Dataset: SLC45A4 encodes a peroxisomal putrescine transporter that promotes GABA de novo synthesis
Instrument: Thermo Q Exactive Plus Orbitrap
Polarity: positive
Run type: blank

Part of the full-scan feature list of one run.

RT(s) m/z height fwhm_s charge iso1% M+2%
293 195.044 2.4e4 6 - - -
293 203.223 2.3e4 3 - - -
293 208.024 2.4e4 12 - - -
293 164.115 2.4e4 16 - - -
294 537.877 3.5e4 2 - - -
295 84.064 2.8e4 10 - - -
295 422.289 2.8e4 11 - - -
295 181.982 2.3e4 6 - - -
295 403.232 2.3e4 8 - - -
295 237.169 2.2e4 14 - - -
296 289.248 2.4e4 7 - - -
296 151.123 2.2e4 3 - - -
296 382.256 2.2e4 11 - - -
296 245.042 2.2e4 3 - - -
296 337.983 2.2e4 3 - - -
296 327.349 3.9e4 41 - - -
296 197.157 2.3e4 8 - - -
296 204.102 2.2e4 9 - - -
297 256.263 2.3e4 15 - - -
297 210.133 2.6e4 16 - - -
297 179.118 2.4e4 5 - - -
297 84.064 2.3e4 5 - - -
297 298.986 2.3e4 14 - - -
298 203.223 2.3e4 5 - - -
298 227.175 2.2e4 5 - - -
298 97.065 2.3e4 5 - - -
299 221.138 2.3e4 10 - - -
299 166.122 2.2e4 8 - - -
299 125.107 3.0e4 73 - - -
299 264.180 2.4e4 12 - - -
300 162.969 2.7e4 13 - - -
300 318.190 2.3e4 3 - - -
300 134.081 2.2e4 6 - - -
300 75.100 2.5e4 11 - - -
301 304.299 2.1e4 13 - - -
301 403.232 2.2e4 2 - - -
301 165.091 4.0e4 226 - - -
303 88.051 2.7e4 20 - - -
303 420.318 2.5e4 5 - - -
303 222.148 2.3e4 3 - - -
303 167.154 2.1e4 7 - - -
303 363.171 2.1e4 9 - - -
303 169.122 2.4e4 20 - - -
304 142.086 3.0e4 53 - - -
304 82.053 2.4e4 3 - - -
304 172.112 2.8e4 75 - - -
304 254.159 2.2e4 2 - - -
304 227.164 2.3e4 2 - - -
305 306.299 2.1e4 2 - - -
306 560.191 2.9e4 26 - - -
306 181.133 3.8e4 125 - - -
306 162.969 2.3e4 3 - - -
306 417.376 2.2e4 3 - - -
307 125.025 2.3e4 4 - - -
307 403.232 2.3e4 14 - - -
307 309.282 3.6e4 160 - - -
307 189.018 2.4e4 3 - - -
307 166.122 2.3e4 4 - - -
308 183.101 3.1e4 61 - - -
308 422.289 2.6e4 5 - - -
308 257.222 2.2e4 9 - - -
308 151.123 2.1e4 4 - - -
308 316.226 2.8e4 30 - - -
308 120.102 2.7e4 17 - - -
309 250.177 3.2e4 28 - - -
309 221.138 2.4e4 16 - - -
309 420.318 2.2e4 8 - - -
309 384.325 2.7e4 26 - - -
309 102.055 2.2e4 10 - - -
309 316.320 2.8e4 30 - - -
309 164.115 2.4e4 17 - - -
310 214.180 3.2e4 66 - - -
310 173.128 2.2e4 3 - - -
310 363.171 2.1e4 3 - - -
311 210.133 4.0e4 13 - - -
311 95.086 2.8e4 30 - - -
311 150.063 2.7e4 29 - - -
311 114.066 2.1e4 3 - - -
311 257.099 2.8e4 60 - - -
311 167.154 2.4e4 8 - - -
311 262.112 2.2e4 6 - - -
311 194.154 3.2e4 49 - - -
311 202.143 3.1e4 69 - - -
311 144.102 3.0e4 52 - - -
311 322.258 3.0e4 36 - - -
311 210.149 2.6e4 52 - - -
311 382.256 2.1e4 2 - - -
312 294.206 2.9e4 28 - - -
312 249.184 2.2e4 7 - - -
312 188.175 2.2e4 2 - - -
312 141.066 3.1e4 37 - - -
312 252.144 3.0e4 131 - - -
312 230.175 2.8e4 28 - - -
312 90.055 2.6e4 18 - - -
312 179.118 2.6e4 20 - - -
312 161.096 2.6e4 39 - - -
312 254.159 2.3e4 12 - - -
312 140.107 3.0e4 36 - - -
312 165.102 2.6e4 20 - - -
313 282.894 4.4e4 69 - - -
313 437.345 4.1e4 69 - - -
313 408.285 3.5e4 70 - - -
313 532.160 3.1e4 108 - - -
313 247.154 2.9e4 41 - - -
313 354.284 2.2e4 3 - - -
313 248.170 2.1e4 6 - - -
313 374.062 3.0e4 21 - - -
313 350.326 2.8e4 30 - - -
313 91.055 2.6e4 36 - - -
313 174.112 2.5e4 4 - - -
313 266.159 2.3e4 4 - - -
313 290.268 2.2e4 9 - - -
314 324.237 3.2e4 30 - - -
314 324.201 3.1e4 38 - - -
314 464.373 2.8e4 23 - - -
314 84.064 2.4e4 11 - - -
314 82.053 2.3e4 9 - - -
314 107.086 2.1e4 4 - - -
314 184.096 3.3e4 29 - - -
314 227.211 3.3e4 71 - - -
314 155.106 3.2e4 81 - - -
314 107.071 3.1e4 68 - - -
314 372.319 3.0e4 85 - - -
314 185.117 2.9e4 54 - - -
314 355.259 2.6e4 4 - - -
314 154.122 2.5e4 21 - - -
314 182.081 2.5e4 9 - - -
314 312.252 2.4e4 5 - - -
314 256.263 2.4e4 14 - - -
314 114.066 2.2e4 4 - - -
314 278.211 2.1e4 5 - - -
314 285.188 4.0e4 109 - - -
314 249.206 3.6e4 40 - - -
314 304.284 3.3e4 30 - - -
314 267.195 3.3e4 116 - - -
314 246.170 3.3e4 55 - - -
314 128.071 3.0e4 19 - - -
314 312.362 2.7e4 35 - - -
314 305.159 2.7e4 8 - - -
314 218.138 2.5e4 24 - - -
314 227.164 2.5e4 11 - - -
314 148.097 2.4e4 11 - - -
314 222.148 2.4e4 21 - - -
314 235.169 2.4e4 4 - - -
314 123.117 2.4e4 11 - - -
314 151.011 2.3e4 5 - - -
314 216.159 2.3e4 10 - - -
314 224.164 2.2e4 14 - - -
314 382.256 2.2e4 2 - - -
315 280.175 3.4e4 63 - - -
315 323.189 3.2e4 48 - - -
315 158.117 3.2e4 89 - - -
315 372.065 3.1e4 26 - - -
315 183.078 2.9e4 20 - - -
315 198.148 2.8e4 37 - - -
315 129.018 2.7e4 32 - - -
315 75.100 2.5e4 20 - - -
315 302.268 2.3e4 4 - - -
315 422.289 2.2e4 7 - - -
315 186.148 3.3e4 122 - - -
316 247.884 3.5e4 11 - - -
316 186.185 3.3e4 72 - - -
316 168.138 3.1e4 23 - - -
316 316.125 3.0e4 149 - - -
316 200.164 2.8e4 33 - - -
316 181.169 2.7e4 30 - - -
316 264.180 2.7e4 15 - - -
316 141.091 2.5e4 11 - - -
316 322.294 2.2e4 2 - - -
316 447.346 2.1e4 9 - - -
316 149.013 4.5e4 17 - - -
316 172.169 3.3e4 107 - - -
316 350.216 3.0e4 5 - - -
316 227.183 3.0e4 43 - - -
316 289.248 3.0e4 18 - - -
316 343.295 2.9e4 5 - - -
316 109.101 2.8e4 43 - - -
316 248.185 2.8e4 11 - - -
316 330.263 2.7e4 6 - - -
316 97.065 2.6e4 15 - - -
316 308.206 2.6e4 17 - - -
316 417.376 2.4e4 8 - - -
316 253.179 2.3e4 7 - - -
316 220.177 2.2e4 7 - - -
316 354.284 2.2e4 2 - - -
316 166.107 2.1e4 3 - - -
316 186.112 4.4e4 200 - - -
316 237.196 4.2e4 20 - - -
316 331.001 3.5e4 87 - - -
316 249.169 3.4e4 46 - - -
316 238.180 3.2e4 54 - - -
316 198.112 2.9e4 24 - - -
316 307.247 2.9e4 22 - - -
316 286.201 2.9e4 22 - - -
316 306.300 2.7e4 10 - - -
316 177.148 2.5e4 18 - - -
316 210.112 2.4e4 8 - - -
316 152.070 2.4e4 16 - - -
317 448.290 3.5e4 25 - - -
317 227.175 2.6e4 25 - - -
317 183.112 2.4e4 11 - - -
317 175.133 2.4e4 4 - - -
317 142.122 3.3e4 187 - - -
317 201.204 3.1e4 17 - - -
317 180.159 3.0e4 32 - - -
317 240.144 3.0e4 99 - - -
317 239.205 2.7e4 12 - - -
317 139.112 2.2e4 4 - - -
317 197.128 2.1e4 3 - - -
318 180.102 3.2e4 28 - - -
318 155.118 3.1e4 93 - - -
318 98.060 3.1e4 93 - - -
318 282.191 2.9e4 31 - - -
318 158.190 2.6e4 6 - - -
318 254.175 2.4e4 9 - - -
318 211.173 2.4e4 5 - - -
318 208.934 2.3e4 5 - - -
318 197.157 2.3e4 5 - - -
318 214.983 3.9e4 7 - - -
318 207.017 3.8e4 10 - - -
318 320.895 3.7e4 143 - - -
318 237.169 3.6e4 24 - - -
318 130.123 3.5e4 206 - - -
318 182.138 3.3e4 30 - - -
318 296.170 3.0e4 53 - - -
318 209.138 2.7e4 9 - - -
318 284.170 2.6e4 5 - - -
318 230.139 2.4e4 11 - - -
318 166.122 2.3e4 4 - - -
318 194.997 3.2e4 10 - - -
319 144.175 3.6e4 36 - - -
319 178.986 2.5e4 5 - - -
319 223.154 2.4e4 6 - - -
319 169.002 2.2e4 2 - - -
319 119.126 3.5e4 71 - - -
320 131.162 3.8e4 8 - - -
320 174.185 2.7e4 6 - - -
320 251.196 2.3e4 2 - - -
320 164.007 2.2e4 3 - - -
321 373.175 4.3e4 15 - - -
321 253.174 3.4e4 4 - - -
321 402.210 3.3e4 14 - - -
321 162.008 4.9e4 7 - - -
321 153.090 4.9e4 5 - - -
321 179.035 4.3e4 5 - - -
321 342.238 3.5e4 13 - - -
321 449.336 4.7e4 14 - - -
322 176.139 4.5e4 7 - - -
322 432.280 3.6e4 9 - - -
322 344.983 3.0e4 16 - - -
322 198.055 2.8e4 9 - - -
323 265.128 2.6e4 8 - - -
323 278.955 2.3e4 6 - - -
323 388.253 4.5e4 11 - - -
323 216.027 3.7e4 28 - - -
323 476.306 2.8e4 7 - - -
323 302.973 2.6e4 12 - - -
323 85.042 2.1e4 4 - - -
324 102.034 2.3e4 3 - - -
324 282.154 2.3e4 9 - - -
325 178.134 2.8e4 21 - - -
325 182.077 2.2e4 6 - - -
325 197.008 3.5e4 52 - - -
326 382.968 3.1e4 28 - - -
326 113.164 2.6e4 3 - - -
327 341.941 3.0e4 17 - - -
327 355.905 2.2e4 3 - - -
328 263.985 2.4e4 11 - - -
328 116.082 2.3e4 4 - - -
328 167.118 2.9e4 49 - - -
328 125.107 2.3e4 4 - - -
329 278.955 2.5e4 3 - - -
329 378.959 2.3e4 5 - - -
330 296.957 3.6e4 66 - - -
330 103.087 3.3e4 99 - - -
330 222.148 2.3e4 3 - - -
330 169.126 2.2e4 9 - - -
330 76.076 2.7e4 49 - - -
330 218.984 2.4e4 3 - - -
330 243.083 2.4e4 4 - - -
330 341.991 2.4e4 11 - - -
331 207.027 3.2e4 50 - - -
331 109.076 2.2e4 5 - - -
332 201.996 3.3e4 27 - - -
332 241.016 2.9e4 17 - - -
332 196.952 2.3e4 5 - - -
332 306.263 2.9e4 11 - - -
332 295.158 2.7e4 2 - - -
333 147.162 2.6e4 15 - - -
333 238.180 2.1e4 3 - - -
333 101.108 3.0e4 4 - - -
333 112.076 2.5e4 3 - - -
333 137.025 2.1e4 4 - - -
333 195.044 3.4e4 76 - - -
334 239.977 3.9e4 56 - - -
334 155.106 2.2e4 3 - - -
334 114.066 3.1e4 24 - - -
334 252.144 2.7e4 9 - - -
334 280.175 2.2e4 8 - - -
334 149.013 2.9e4 6 - - -
334 278.954 2.5e4 6 - - -
334 112.087 2.3e4 3 - - -
335 323.991 2.8e4 13 - - -
335 102.034 2.8e4 13 - - -
335 140.986 2.3e4 6 - - -
335 184.056 3.3e4 164 - - -
335 80.050 3.1e4 155 - - -
335 155.118 2.4e4 7 - - -
335 187.945 2.3e4 3 - - -
336 316.001 3.2e4 66 - - -
336 131.082 2.5e4 8 - - -
336 187.107 2.2e4 4 - - -
336 186.148 2.1e4 4 - - -
336 341.012 2.9e4 10 - - -
336 101.108 2.8e4 14 - - -
336 180.102 2.1e4 3 - - -
336 140.999 3.1e4 42 - - -
336 209.153 2.7e4 11 - - -
336 228.971 2.6e4 21 - - -
336 114.103 2.6e4 4 - - -
336 422.289 2.4e4 15 - - -
336 138.055 2.3e4 4 - - -
336 185.080 2.2e4 3 - - -
337 325.036 3.7e4 97 - - -
337 147.121 2.9e4 11 - - -
337 175.985 5.1e4 97 - - -
337 101.079 3.8e4 54 - - -
337 301.983 3.7e4 102 - - -
337 174.112 2.6e4 19 - - -
337 363.227 2.2e4 3 - - -
338 343.009 2.5e4 6 - - -
338 295.158 2.3e4 4 - - -
338 344.983 2.2e4 6 - - -
338 240.975 2.6e4 12 - - -
338 438.967 2.1e4 3 - - -
338 240.144 2.1e4 3 - - -
338 141.983 4.6e4 94 - - -
338 229.198 2.8e4 22 - - -
338 214.987 2.6e4 3 - - -
338 296.170 2.2e4 3 - - -
338 210.148 2.2e4 4 - - -
339 341.941 2.4e4 2 - - -
339 208.024 4.3e4 61 - - -
339 125.107 3.3e4 154 - - -
339 226.047 2.8e4 53 - - -
339 222.148 2.4e4 5 - - -
339 311.020 2.2e4 4 - - -
339 137.071 4.8e4 5 - - -
339 80.989 2.4e4 10 - - -
340 280.175 2.6e4 6 - - -
340 197.960 2.4e4 5 - - -
340 120.102 4.3e4 37 - - -
340 101.116 3.9e4 313 - - -
340 84.064 2.2e4 4 - - -
340 94.071 2.1e4 6 - - -
341 184.133 2.8e4 20 - - -
341 296.206 2.3e4 5 - - -
341 112.087 2.6e4 26 - - -
341 181.169 2.3e4 4 - - -
341 158.117 2.6e4 13 - - -
341 162.005 2.6e4 39 - - -
341 91.055 2.3e4 4 - - -
342 178.134 3.0e4 17 - - -
342 181.982 3.6e4 53 - - -
342 367.237 2.9e4 9 - - -
342 183.011 2.8e4 14 - - -
342 152.070 2.7e4 35 - - -
342 131.082 2.3e4 3 - - -
342 176.023 3.2e4 59 - - -
342 155.106 2.4e4 2 - - -
342 266.174 2.4e4 8 - - -
343 142.123 2.6e4 10 - - -
343 95.061 2.5e4 5 - - -
343 320.896 2.8e4 5 - - -
343 135.080 2.7e4 6 - - -
343 128.071 2.6e4 11 - - -
343 181.133 2.4e4 4 - - -
343 84.064 2.2e4 4 - - -
343 180.102 2.2e4 3 - - -
344 133.076 2.8e4 43 - - -
344 341.011 2.5e4 19 - - -
344 193.002 2.3e4 4 - - -
345 286.248 2.3e4 4 - - -
345 88.051 2.9e4 37 - - -
345 214.987 2.8e4 2 - - -
345 196.952 2.4e4 8 - - -
345 254.159 2.2e4 7 - - -
346 172.169 2.4e4 11 - - -
346 184.024 3.2e4 41 - - -
346 320.895 2.4e4 4 - - -
346 95.061 2.6e4 8 - - -
346 343.009 2.2e4 2 - - -
347 284.010 4.5e4 67 - - -
347 147.121 3.3e4 77 - - -
347 274.975 3.2e4 36 - - -
347 97.076 3.0e4 137 - - -
347 172.112 2.7e4 20 - - -
347 149.013 2.6e4 19 - - -
347 142.086 2.4e4 12 - - -
347 344.983 2.2e4 2 - - -
